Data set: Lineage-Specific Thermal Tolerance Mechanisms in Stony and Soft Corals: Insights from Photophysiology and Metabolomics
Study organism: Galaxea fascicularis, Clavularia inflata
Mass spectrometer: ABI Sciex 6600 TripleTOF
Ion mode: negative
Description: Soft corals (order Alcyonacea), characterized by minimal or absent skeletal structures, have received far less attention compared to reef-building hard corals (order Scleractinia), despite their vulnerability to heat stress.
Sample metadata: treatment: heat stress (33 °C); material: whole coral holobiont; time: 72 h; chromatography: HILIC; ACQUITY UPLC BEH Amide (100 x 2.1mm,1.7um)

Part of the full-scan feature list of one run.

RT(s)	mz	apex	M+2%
186	397.259	6.7e5	-
186	128.010	2.7e6	-
186	157.037	8.5e5	-
186	896.587	6.3e5	-
186	116.035	5.6e5	-
187	524.336	1.0e7	30
187	101.024	8.1e6	-
187	885.550	6.4e6	21
187	88.004	3.6e6	-
187	558.238	2.2e6	82
187	167.021	1.7e6	-
187	90.035	1.7e6	-
187	574.215	1.6e6	-
187	190.036	1.5e6	-
187	522.274	1.3e6	-
187	883.534	1.2e6	-
187	73.029	1.1e6	-
187	576.212	1.1e6	-
187	144.057	9.5e5	-
187	161.036	9.4e5	-
187	172.025	9.1e5	-
187	429.285	7.9e5	-
187	117.046	7.3e5	-
187	198.954	6.9e5	-
187	881.518	6.7e5	-
188	180.016	8.8e6	-
188	131.890	8.5e6	-
188	232.971	8.2e6	38
188	552.310	6.2e6	-
188	112.015	4.4e6	-
188	602.302	3.8e6	33
188	578.303	2.2e6	-
188	179.032	1.9e6	-
188	577.302	1.4e6	-
188	532.299	1.3e6	-
188	483.309	1.3e6	-
188	548.381	1.1e6	-
188	138.031	8.6e5	-
188	725.316	8.2e5	-
188	158.939	8.0e5	-
